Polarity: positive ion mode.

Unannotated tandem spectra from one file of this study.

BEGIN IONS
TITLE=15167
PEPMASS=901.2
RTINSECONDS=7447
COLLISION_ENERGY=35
883.4 100
888.0 74
881.3 54
889.1 51
830.0 33
826.6 29
626.0 28
882.5 27
782.6 26
834.2 25
761.2 24
820.0 20
740.7 20
582.0 20
856.5 19
900.8 19
837.0 19
821.4 18
332.5 16
638.7 16
787.1 16
775.7 15
END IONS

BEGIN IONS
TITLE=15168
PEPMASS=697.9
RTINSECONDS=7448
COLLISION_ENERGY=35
679.5 100
680.5 54
688.5 30
653.2 26
634.4 24
623.3 22
683.5 21
681.4 18
633.5 18
371.4 18
570.4 18
549.7 18
685.6 18
553.4 17
635.4 17
627.0 16
447.6 16
657.6 16
626.1 15
670.5 14
578.5 14
640.7 14
END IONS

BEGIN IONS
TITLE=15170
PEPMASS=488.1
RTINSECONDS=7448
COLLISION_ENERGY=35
443.2 100
470.3 6
469.2 4
471.3 3
END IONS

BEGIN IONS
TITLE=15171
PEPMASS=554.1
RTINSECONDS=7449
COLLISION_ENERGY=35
535.3 100
536.3 48
537.7 44
553.7 42
509.4 42
511.7 36
544.9 34
340.3 33
544.0 23
311.3 22
328.0 22
313.5 19
465.0 19
297.3 16
490.7 16
526.3 15
493.5 15
481.3 15
554.5 15
496.8 15
540.1 14
296.1 14
END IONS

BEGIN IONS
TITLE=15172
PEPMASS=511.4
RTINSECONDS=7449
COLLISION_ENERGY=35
256.4 100
493.3 36
502.6 17
447.3 14
492.6 14
494.3 13
451.3 12
455.0 11
419.3 10
499.0 9
283.2 8
467.3 8
311.2 8
456.1 8
327.9 7
342.1 7
468.3 7
328.8 6
323.0 5
470.5 5
383.3 5
469.0 5
END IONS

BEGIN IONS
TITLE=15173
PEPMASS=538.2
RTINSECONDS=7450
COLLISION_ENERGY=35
282.3 100
256.3 54
520.2 35
299.7 27
521.1 27
528.6 16
298.7 15
519.4 14
300.8 14
280.9 12
310.2 11
328.0 11
327.1 11
525.5 8
265.3 8
283.1 7
522.2 7
523.2 7
527.6 6
538.2 6
526.5 5
494.6 5
END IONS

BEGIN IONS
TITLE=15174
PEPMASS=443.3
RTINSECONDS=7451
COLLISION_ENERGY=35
307.2 100
425.3 36
243.0 33
251.2 17
323.3 13
398.2 12
132.9 12
198.9 11
228.9 8
169.0 8
443.0 8
306.5 8
424.6 7
259.2 7
376.2 6
379.1 6
433.8 6
315.9 5
249.1 5
271.2 5
428.1 5
380.4 5
END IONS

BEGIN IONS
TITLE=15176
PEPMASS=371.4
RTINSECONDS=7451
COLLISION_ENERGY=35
355.1 100
353.3 32
268.3 16
311.2 6
351.3 4
315.2 3
368.4 3
328.9 3
362.0 3
369.2 3
327.2 3
314.5 3
295.3 3
279.2 2
END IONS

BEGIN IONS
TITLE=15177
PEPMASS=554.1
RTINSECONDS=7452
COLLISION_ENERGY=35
535.3 100
544.5 90
536.4 55
340.3 50
314.5 33
311.4 28
297.1 27
542.5 24
534.7 23
296.3 23
509.6 20
537.2 19
469.1 18
383.7 17
328.1 17
310.1 17
419.7 16
298.3 16
461.2 16
309.4 16
497.3 16
313.3 16
END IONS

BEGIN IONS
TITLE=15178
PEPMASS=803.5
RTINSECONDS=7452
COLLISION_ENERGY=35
785.6 100
788.2 92
759.6 25
786.4 24
791.2 18
784.4 18
712.3 13
560.7 13
740.4 12
741.3 11
587.9 10
790.0 9
687.8 9
733.2 9
716.0 8
758.7 7
727.7 7
791.8 7
654.2 7
721.8 7
661.4 7
803.8 7
END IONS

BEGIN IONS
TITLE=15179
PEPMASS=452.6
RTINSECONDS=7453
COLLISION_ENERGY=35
435.2 100
317.2 63
434.4 21
327.1 6
407.3 5
411.0 5
396.2 5
397.1 3
388.2 3
443.2 3
444.0 3
145.0 3
424.1 3
380.2 3
381.2 2
377.1 2
217.0 2
326.2 2
END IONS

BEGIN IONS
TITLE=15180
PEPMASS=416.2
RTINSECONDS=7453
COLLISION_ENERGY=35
360.1 100
359.0 81
416.3 69
345.8 41
398.2 35
397.3 32
295.3 31
341.9 20
387.3 18
297.1 13
372.3 13
344.9 12
118.8 12
227.0 12
391.0 12
358.4 11
176.9 10
328.0 10
354.6 10
326.9 10
352.9 9
346.7 9
END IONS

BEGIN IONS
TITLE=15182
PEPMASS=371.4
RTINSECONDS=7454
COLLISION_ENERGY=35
355.1 100
353.3 24
268.3 18
328.9 10
314.9 10
368.9 7
296.4 6
333.5 5
360.1 4
297.3 4
311.4 3
313.4 3
316.5 3
363.4 3
328.0 3
279.3 3
170.8 3
326.8 3
351.2 3
371.8 3
227.1 3
362.0 2
END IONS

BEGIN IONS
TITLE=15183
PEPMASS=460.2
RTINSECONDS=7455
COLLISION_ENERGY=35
443.3 100
442.3 48
415.2 28
450.8 8
441.5 5
400.3 4
419.5 4
366.2 3
404.3 3
416.3 3
384.0 3
396.3 3
401.1 3
418.5 3
372.3 3
314.2 3
345.4 2
392.9 2
417.2 2
403.2 2
433.0 2
448.6 2
END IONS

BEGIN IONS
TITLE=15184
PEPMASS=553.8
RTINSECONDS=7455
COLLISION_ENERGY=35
535.3 100
536.4 36
529.7 26
544.4 25
497.3 24
509.3 23
425.5 20
297.2 18
328.1 18
314.9 17
539.5 17
313.5 16
311.2 15
295.8 14
477.2 14
525.4 13
463.4 13
426.6 13
474.9 13
495.4 13
315.9 11
310.1 11
END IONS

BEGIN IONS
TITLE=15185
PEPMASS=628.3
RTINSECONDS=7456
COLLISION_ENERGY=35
611.1 100
619.3 8
628.0 8
613.2 7
564.4 7
369.2 7
557.9 7
612.2 6
609.5 5
501.1 5
515.9 5
517.8 4
626.7 4
583.5 4
467.5 3
441.4 3
499.9 3
555.9 3
569.4 3
537.1 3
475.5 3
271.1 2
END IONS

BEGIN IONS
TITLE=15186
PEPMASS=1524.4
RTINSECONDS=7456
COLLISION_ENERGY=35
1438.3 100
1310.0 57
1505.0 49
1155.6 34
1505.9 33
1449.2 27
1480.9 14
1214.5 10
1285.9 9
839.2 9
1193.7 9
1318.2 8
1398.9 8
1314.9 8
1495.9 7
940.6 7
1213.5 6
1105.1 6
733.2 5
1396.1 5
844.7 5
1262.9 5
END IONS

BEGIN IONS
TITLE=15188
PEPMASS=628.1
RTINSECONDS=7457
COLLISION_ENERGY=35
611.1 100
609.4 28
618.7 16
547.0 11
628.0 7
455.3 7
371.3 6
611.9 6
552.4 6
400.4 5
518.8 5
568.2 5
584.6 5
515.0 5
453.2 5
486.4 4
420.4 4
368.5 4
202.2 4
569.3 4
553.9 4
560.8 4
END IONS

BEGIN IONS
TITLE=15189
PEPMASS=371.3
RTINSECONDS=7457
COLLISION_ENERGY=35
355.1 100
314.7 25
353.1 24
371.1 6
329.1 5
369.1 4
328.2 3
268.3 3
351.0 3
363.4 3
327.1 3
359.5 2
285.1 2
297.1 2
END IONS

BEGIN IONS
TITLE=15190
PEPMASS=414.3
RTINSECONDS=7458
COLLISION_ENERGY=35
357.9 100
396.1 78
375.7 78
344.8 76
414.1 70
386.0 47
327.2 43
393.5 37
325.8 35
403.6 29
404.7 28
370.0 25
340.0 25
310.3 25
395.3 25
324.7 23
397.1 22
369.1 22
411.2 21
320.5 19
342.3 19
412.0 18
END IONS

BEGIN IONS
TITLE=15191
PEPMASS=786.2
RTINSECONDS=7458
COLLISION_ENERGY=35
768.4 100
666.3 67
767.7 56
710.0 54
770.9 48
598.1 41
769.4 32
714.7 27
774.0 25
607.3 24
669.2 23
742.4 21
704.3 20
626.1 19
651.9 19
673.7 18
786.4 17
711.2 16
726.6 16
741.6 15
696.5 15
534.6 15
END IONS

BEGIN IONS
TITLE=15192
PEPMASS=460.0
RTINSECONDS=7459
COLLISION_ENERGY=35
442.2 100
441.3 54
460.0 40
400.4 32
443.4 27
383.0 20
401.3 19
415.1 18
366.2 17
377.3 17
403.4 17
444.8 14
260.1 14
419.0 13
404.2 12
450.6 11
431.4 11
399.5 10
386.4 10
261.1 10
311.2 10
313.2 10
END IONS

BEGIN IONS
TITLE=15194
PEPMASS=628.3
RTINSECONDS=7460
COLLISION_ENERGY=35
611.3 100
609.5 6
372.3 4
371.4 4
548.4 3
311.3 3
612.6 2
369.4 2
628.5 2
END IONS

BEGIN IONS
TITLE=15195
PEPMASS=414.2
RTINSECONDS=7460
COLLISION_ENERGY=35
357.9 100
396.2 87
375.7 61
395.2 45
393.7 45
414.1 26
403.9 25
344.5 23
341.1 23
398.3 20
339.9 19
301.2 19
371.1 19
321.3 18
358.8 18
343.4 17
385.5 16
346.6 15
411.5 14
400.5 13
369.4 12
405.0 12
END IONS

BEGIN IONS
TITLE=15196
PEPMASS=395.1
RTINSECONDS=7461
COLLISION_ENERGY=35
377.2 100
335.2 83
376.4 69
353.2 62
339.1 59
395.1 49
392.1 45
338.0 44
323.0 41
281.4 34
380.1 32
354.2 29
381.2 27
374.3 25
320.4 25
311.3 25
351.1 24
330.5 23
350.4 22
383.2 21
352.6 20
366.5 19
END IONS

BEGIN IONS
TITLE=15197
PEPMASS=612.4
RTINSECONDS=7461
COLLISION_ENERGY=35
556.2 100
555.4 46
500.2 29
357.2 12
499.1 10
355.1 7
356.3 5
423.1 3
596.1 2
424.3 2
END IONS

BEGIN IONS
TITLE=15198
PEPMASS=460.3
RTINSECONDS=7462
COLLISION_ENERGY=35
443.4 100
442.3 99
460.0 61
451.2 35
404.3 34
401.3 31
366.3 30
415.3 27
416.4 22
393.1 19
419.1 19
304.1 19
441.6 16
444.3 16
417.4 14
277.7 14
310.3 13
398.5 13
400.3 13
383.5 13
452.4 12
327.2 11
END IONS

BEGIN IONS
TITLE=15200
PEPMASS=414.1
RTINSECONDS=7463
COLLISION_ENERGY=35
395.3 100
396.2 84
357.8 80
375.7 74
339.7 40
386.2 38
343.1 29
301.2 24
369.3 24
414.2 24
405.0 24
385.0 23
371.2 23
355.7 22
329.2 19
372.8 19
387.9 19
295.3 19
412.4 18
327.0 17
397.0 16
393.8 16
END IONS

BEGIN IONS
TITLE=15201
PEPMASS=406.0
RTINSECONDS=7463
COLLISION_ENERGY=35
388.2 100
387.1 95
349.2 95
405.9 54
313.2 46
362.3 42
397.5 32
350.2 31
332.1 29
380.5 28
328.3 25
279.2 24
333.3 24
392.2 21
345.2 20
396.6 20
391.0 20
385.1 20
277.2 19
291.2 19
364.9 19
402.8 19
END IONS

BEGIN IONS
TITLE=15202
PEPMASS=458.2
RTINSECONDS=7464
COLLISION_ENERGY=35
440.3 100
441.3 99
402.2 51
384.3 26
449.1 22
439.4 18
417.8 18
310.0 17
399.1 16
338.0 15
289.6 15
382.1 15
458.3 14
415.0 14
261.8 13
386.5 11
244.0 11
417.0 11
414.2 11
275.8 11
346.4 9
271.8 9
END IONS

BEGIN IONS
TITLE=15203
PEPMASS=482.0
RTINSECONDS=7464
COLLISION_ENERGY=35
327.0 100
463.4 65
464.3 53
328.1 31
310.4 26
473.1 24
354.0 23
472.3 20
437.0 16
355.2 16
407.2 15
336.3 14
438.2 13
324.9 13
309.2 13
417.6 13
426.2 12
439.3 11
423.2 10
421.4 10
425.5 10
393.2 10
END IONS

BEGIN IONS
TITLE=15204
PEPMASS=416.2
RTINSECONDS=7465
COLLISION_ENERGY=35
416.4 100
345.9 53
398.5 43
397.5 22
352.1 21
373.5 21
377.7 20
360.2 18
388.6 17
375.4 17
327.1 17
295.0 16
328.2 16
344.9 16
371.9 15
341.8 15
119.0 15
402.1 14
408.3 12
387.4 12
355.4 12
303.3 12
END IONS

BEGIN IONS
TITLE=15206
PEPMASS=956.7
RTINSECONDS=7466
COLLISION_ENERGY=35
938.8 100
957.1 55
937.7 27
883.7 24
936.3 24
821.4 24
897.5 20
777.7 18
841.6 17
839.5 17
762.2 16
912.8 15
795.2 15
790.1 14
876.6 12
701.3 12
847.3 11
943.5 11
885.7 10
908.8 10
894.9 10
941.4 10
END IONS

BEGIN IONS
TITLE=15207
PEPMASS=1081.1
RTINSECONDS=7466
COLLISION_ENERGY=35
1063.9 100
1012.6 83
965.7 64
1067.0 61
893.2 49
1017.5 43
1062.9 43
1013.7 41
1016.6 22
795.3 22
801.5 21
794.3 21
1065.1 21
1072.8 21
1032.0 19
727.7 19
745.9 18
917.7 17
1061.1 17
1080.8 13
825.6 12
711.2 12
END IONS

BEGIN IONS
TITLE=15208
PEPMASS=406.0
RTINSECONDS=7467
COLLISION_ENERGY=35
349.1 100
388.2 38
362.2 24
406.1 23
313.1 22
387.3 17
397.1 16
348.4 14
350.2 13
331.3 11
378.4 11
320.6 10
361.4 9
279.1 9
389.2 7
364.2 7
363.3 7
345.1 6
263.2 6
223.1 6
394.0 5
286.3 5
END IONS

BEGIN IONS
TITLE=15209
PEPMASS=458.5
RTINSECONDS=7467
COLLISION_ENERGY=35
441.3 100
440.4 69
402.2 24
401.4 10
327.8 7
346.0 7
449.2 6
443.2 6
243.9 6
417.5 6
414.6 5
384.2 5
377.0 5
330.8 5
261.2 4
400.1 4
325.3 4
330.0 4
314.3 4
380.2 4
403.2 4
378.3 3
END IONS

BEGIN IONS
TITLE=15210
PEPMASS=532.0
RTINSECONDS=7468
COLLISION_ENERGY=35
513.3 100
514.3 39
522.7 38
532.2 32
516.2 29
487.3 23
517.3 23
515.3 23
503.3 23
460.1 22
290.9 21
476.2 21
520.1 21
458.2 20
294.8 18
455.2 18
456.4 16
275.2 16
445.0 16
311.5 15
475.3 15
504.6 14
END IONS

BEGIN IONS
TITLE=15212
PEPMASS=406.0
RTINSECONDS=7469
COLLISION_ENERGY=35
349.2 100
388.3 73
406.0 40
387.3 37
350.2 36
362.3 36
363.1 24
276.9 19
313.3 18
293.2 14
378.4 14
348.6 14
396.7 13
389.3 13
327.1 13
335.2 11
328.3 10
366.6 10
321.3 10
399.5 10
346.2 10
323.1 10
END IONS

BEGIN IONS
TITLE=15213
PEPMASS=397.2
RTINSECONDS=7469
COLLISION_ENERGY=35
271.0 100
379.4 34
183.0 26
355.1 23
397.1 18
168.9 17
196.9 17
336.3 15
327.2 15
378.2 14
387.1 14
303.2 13
322.1 12
354.1 11
369.1 11
337.2 11
309.2 11
310.1 10
353.2 10
340.7 10
356.2 9
339.5 9
END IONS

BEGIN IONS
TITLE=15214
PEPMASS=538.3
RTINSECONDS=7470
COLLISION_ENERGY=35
282.2 100
299.9 60
327.0 56
328.0 51
256.3 50
310.2 48
520.3 39
522.1 28
309.4 24
299.2 22
538.1 21
281.4 20
519.5 19
283.2 19
301.0 17
528.7 15
521.2 15
523.2 13
326.2 12
280.2 11
317.8 10
529.7 9
END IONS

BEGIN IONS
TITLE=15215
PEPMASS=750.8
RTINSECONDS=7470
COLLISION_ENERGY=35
665.8 100
475.5 49
661.6 47
485.2 47
732.3 44
733.1 43
565.7 40
468.2 35
467.3 33
733.7 28
622.2 28
354.1 21
422.3 20
450.2 19
440.3 19
741.8 17
508.4 15
353.1 13
486.3 13
637.2 12
735.0 11
423.2 11
END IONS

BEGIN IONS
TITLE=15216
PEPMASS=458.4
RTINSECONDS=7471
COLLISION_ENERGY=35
441.3 100
440.2 51
402.2 30
458.2 20
384.2 10
413.3 10
443.0 9
414.3 7
448.2 7
330.3 7
327.8 7
399.8 7
243.8 7
449.1 6
385.9 6
387.2 6
382.5 6
377.9 6
346.1 5
419.2 5
369.6 5
401.4 5
END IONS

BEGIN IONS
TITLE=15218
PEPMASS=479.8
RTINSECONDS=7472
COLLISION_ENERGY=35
423.2 100
461.3 73
415.1 40
462.3 36
353.0 29
369.0 27
310.1 22
397.2 19
351.2 19
335.3 16
424.3 14
435.4 13
352.3 13
405.2 13
395.2 13
368.2 13
422.5 11
471.1 11
464.9 11
416.3 11
455.6 11
463.2 10
END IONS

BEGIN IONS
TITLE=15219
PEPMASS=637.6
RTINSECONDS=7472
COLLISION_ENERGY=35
525.2 100
581.3 11
619.5 2
END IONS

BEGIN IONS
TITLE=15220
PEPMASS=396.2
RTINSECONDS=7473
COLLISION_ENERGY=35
395.9 100
378.4 93
380.9 39
322.0 36
354.0 35
387.1 35
377.5 32
355.1 31
372.9 29
338.3 28
325.3 27
368.0 23
353.2 22
335.1 21
334.1 20
336.3 20
340.1 16
388.3 16
352.0 15
333.3 14
309.3 14
391.2 14
END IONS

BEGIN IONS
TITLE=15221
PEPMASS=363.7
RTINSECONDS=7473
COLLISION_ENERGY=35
345.2 100
346.2 55
363.3 32
307.3 30
282.9 26
299.2 25
354.0 25
319.2 23
364.0 21
292.3 20
348.2 18
322.1 17
321.1 16
195.0 15
360.5 14
293.2 13
347.2 13
217.2 13
337.5 12
177.0 12
252.5 11
305.3 11
END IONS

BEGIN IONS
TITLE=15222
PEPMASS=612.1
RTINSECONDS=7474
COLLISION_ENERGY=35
357.2 100
355.1 60
356.1 46
285.0 13
556.2 12
287.0 11
555.2 9
269.1 8
594.5 8
286.0 7
612.1 6
298.7 6
267.0 5
416.9 5
593.4 4
373.0 4
491.2 4
268.1 3
595.4 3
271.0 3
371.9 3
499.8 3
END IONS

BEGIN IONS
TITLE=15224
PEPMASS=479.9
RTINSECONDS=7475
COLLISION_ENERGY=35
462.3 100
423.1 94
461.3 92
353.0 60
368.9 55
351.3 38
310.2 37
415.1 37
470.3 36
424.3 32
352.1 28
480.0 27
435.2 26
335.4 25
406.1 25
369.9 24
438.4 23
460.7 22
397.3 22
463.4 19
367.1 19
256.4 18
END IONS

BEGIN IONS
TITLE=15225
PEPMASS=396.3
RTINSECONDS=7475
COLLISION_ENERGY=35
395.9 100
378.3 73
355.0 37
354.1 33
373.0 28
340.2 25
353.2 24
352.2 23
386.9 22
324.2 19
380.5 19
391.1 18
312.9 17
336.2 16
333.8 15
322.3 15
351.1 15
327.0 14
325.0 13
377.4 13
379.4 12
294.0 12
END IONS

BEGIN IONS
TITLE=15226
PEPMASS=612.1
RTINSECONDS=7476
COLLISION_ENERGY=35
355.1 100
357.1 64
555.2 50
356.2 47
612.1 39
594.4 38
556.3 31
593.4 24
597.2 22
284.9 19
286.9 15
552.9 13
502.4 13
595.4 12
373.1 12
370.2 12
596.2 11
310.2 10
500.2 10
482.4 9
610.0 8
300.9 8
END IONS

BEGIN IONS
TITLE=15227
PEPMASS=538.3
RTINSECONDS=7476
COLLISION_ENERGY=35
282.3 100
299.8 66
327.8 64
310.2 63
256.3 42
520.4 20
521.2 20
281.2 17
327.0 17
299.1 16
283.1 15
300.9 15
326.4 13
519.4 12
309.4 12
522.2 11
538.0 9
494.4 6
529.6 6
280.1 6
265.3 5
324.9 5
END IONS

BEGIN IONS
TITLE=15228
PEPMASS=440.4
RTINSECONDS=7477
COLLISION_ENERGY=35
423.3 100
424.1 85
422.2 75
425.1 61
283.2 55
384.1 52
440.1 36
431.6 29
327.8 28
403.0 28
366.2 27
380.6 26
398.0 24
313.6 21
396.3 19
400.5 19
296.1 17
384.9 17
347.0 17
431.0 17
382.4 16
399.1 16
END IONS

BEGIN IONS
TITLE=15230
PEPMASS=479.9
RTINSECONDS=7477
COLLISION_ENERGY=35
461.2 100
462.3 97
423.2 70
353.0 65
351.3 50
369.0 43
424.1 42
310.3 41
352.2 39
334.7 29
366.8 28
415.2 25
480.2 24
283.3 22
406.2 21
470.3 20
368.2 20
438.3 20
455.6 19
412.7 19
370.1 18
397.3 18
END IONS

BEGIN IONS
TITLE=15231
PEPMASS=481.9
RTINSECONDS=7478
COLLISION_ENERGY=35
327.0 100
463.4 72
464.4 51
309.3 35
328.1 30
354.1 26
355.1 25
310.2 19
473.0 19
424.6 17
482.1 17
439.5 16
407.5 16
326.1 15
472.1 14
438.3 14
324.9 13
282.9 12
337.3 12
453.2 12
426.2 11
345.1 11
END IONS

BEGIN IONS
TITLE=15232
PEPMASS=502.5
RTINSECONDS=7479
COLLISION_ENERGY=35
485.4 100
484.5 15
486.1 7
502.4 6
359.1 5
487.2 3
442.2 2
492.8 2
END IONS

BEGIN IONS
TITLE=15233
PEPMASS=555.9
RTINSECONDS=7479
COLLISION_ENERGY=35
499.1 100
538.4 74
537.7 68
537.0 62
341.5 51
500.2 47
475.8 33
340.6 31
479.4 30
422.9 25
554.1 23
546.7 19
427.5 19
311.4 18
313.3 18
489.4 17
481.7 17
511.6 17
539.8 17
484.4 17
443.2 17
342.9 16
END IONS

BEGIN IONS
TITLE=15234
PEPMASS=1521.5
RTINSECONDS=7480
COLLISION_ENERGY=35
1454.4 100
1457.0 89
1391.7 55
853.7 50
1441.6 43
1504.3 32
1363.5 30
1502.9 29
1201.6 23
1200.8 23
1521.9 20
926.3 20
1397.0 15
1122.5 14
781.3 14
971.6 13
1450.1 12
1298.4 11
1479.0 10
1159.5 10
1451.2 9
1017.7 8
END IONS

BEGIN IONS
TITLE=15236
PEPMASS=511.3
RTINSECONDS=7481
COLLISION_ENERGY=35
300.0 100
510.9 94
493.5 94
492.8 77
310.3 63
328.1 63
282.1 60
502.0 58
327.2 41
494.4 32
466.5 31
467.3 25
299.3 24
311.4 23
300.9 20
309.2 19
437.2 18
283.3 17
455.1 16
355.5 16
447.2 15
397.3 15
END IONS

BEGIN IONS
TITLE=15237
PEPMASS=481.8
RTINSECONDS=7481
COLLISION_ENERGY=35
463.2 100
464.3 85
327.1 82
328.1 35
482.1 32
425.2 25
354.9 24
354.2 23
309.3 22
326.4 22
337.4 18
407.3 18
437.4 17
353.3 16
417.0 15
336.2 14
480.2 14
424.4 14
440.3 14
438.5 13
479.0 13
397.3 13
END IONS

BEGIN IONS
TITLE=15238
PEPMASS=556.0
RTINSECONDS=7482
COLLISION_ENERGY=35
537.3 100
555.7 76
538.5 67
499.2 55
341.5 31
340.3 25
545.0 25
511.3 24
546.2 22
481.4 22
500.4 21
388.4 19
483.2 19
313.0 18
373.6 17
385.3 17
547.8 16
539.8 16
464.9 15
433.1 15
495.0 15
325.8 14
END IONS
